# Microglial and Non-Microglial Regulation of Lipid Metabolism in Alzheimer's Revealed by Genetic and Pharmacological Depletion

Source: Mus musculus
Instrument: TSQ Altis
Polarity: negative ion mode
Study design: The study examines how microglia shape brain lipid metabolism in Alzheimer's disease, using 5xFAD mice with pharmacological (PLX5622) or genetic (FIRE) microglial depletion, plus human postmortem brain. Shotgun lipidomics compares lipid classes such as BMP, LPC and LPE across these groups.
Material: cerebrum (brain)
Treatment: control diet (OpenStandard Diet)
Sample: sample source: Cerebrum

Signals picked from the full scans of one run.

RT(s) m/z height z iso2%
18 748.9 6.2e4 - -
18 761.1 5.3e4 - -
18 746.2 5.0e4 - -
18 812.3 5.0e4 - -
18 692.9 4.9e4 - -
18 718.0 4.8e4 - -
18 714.3 4.7e4 - -
18 866.0 4.4e4 1 -
18 815.2 4.1e4 - -
18 828.5 3.9e4 - -
18 956.3 3.6e4 1 -
18 848.1 3.5e4 - -
18 912.7 3.3e4 1 -
18 911.3 2.5e4 - -
18 650.2 7.2e4 - -
18 759.9 6.1e4 - -
18 625.6 5.9e4 - -
18 744.9 5.6e4 - -
18 659.8 5.4e4 - -
18 778.0 4.7e4 - -
18 733.6 4.2e4 - -
18 720.2 4.1e4 - -
18 875.0 4.0e4 - -
18 802.4 4.0e4 - -
18 922.9 3.7e4 - -
18 992.7 3.7e4 - -
18 916.5 3.5e4 - -
18 947.6 3.5e4 - -
18 784.2 3.2e4 - -
18 889.2 3.2e4 - -
18 907.1 3.1e4 - -
18 953.5 3.0e4 - -
18 617.0 2.9e4 - -
18 973.4 2.1e4 - -
19 709.8 7.7e4 - -
19 636.1 6.2e4 1 -
19 739.6 6.0e4 - -
19 781.3 5.0e4 - -
19 930.6 4.9e4 1 -
19 904.3 4.8e4 - -
19 658.9 4.7e4 - -
19 643.8 4.4e4 - -
19 958.1 4.3e4 - -
19 803.6 4.3e4 - -
19 761.7 4.1e4 - -
19 819.5 3.9e4 - -
19 653.5 3.9e4 - -
19 621.2 3.9e4 - -
19 609.5 3.8e4 - -
19 940.5 3.6e4 - -
19 715.5 3.6e4 - -
19 975.6 3.5e4 1 -
19 849.9 3.4e4 - -
19 874.5 3.4e4 - -
19 995.8 3.3e4 - -
19 870.3 3.3e4 - -
19 969.8 3.1e4 - -
19 954.7 3.1e4 - -
19 960.0 3.0e4 - -
19 698.9 2.9e4 - -
19 642.2 2.4e4 - -
20 630.6 7.7e4 - -
20 679.7 6.4e4 - -
20 657.9 5.7e4 - -
20 726.8 5.4e4 - -
20 646.5 5.2e4 - -
20 683.7 5.0e4 - -
20 757.4 4.7e4 - -
20 654.6 4.6e4 - -
20 785.5 4.5e4 - -
20 908.6 4.4e4 - -
20 655.7 4.4e4 - -
20 963.2 4.1e4 - -
20 987.3 3.9e4 1 -
20 974.2 3.6e4 - -
20 867.8 3.4e4 - -
20 960.8 3.2e4 - -
20 891.9 3.1e4 - -
20 636.4 2.6e4 - -
20 994.3 2.2e4 - -
20 944.0 1.9e4 - -
21 692.0 6.6e4 - -
21 614.5 6.2e4 - -
21 722.0 6.2e4 - -
21 665.5 6.1e4 - -
21 747.7 5.8e4 - -
21 922.4 5.2e4 - -
21 651.9 5.1e4 - -
21 864.0 5.0e4 - -
21 712.4 4.9e4 - -
21 699.0 4.8e4 - -
21 797.7 4.7e4 - -
21 996.9 4.6e4 - -
21 713.4 4.1e4 - -
21 627.9 4.0e4 - -
21 944.4 3.8e4 - -
21 932.6 3.8e4 - -
21 676.0 3.7e4 - -
21 648.5 3.7e4 - -
21 948.4 3.5e4 - -
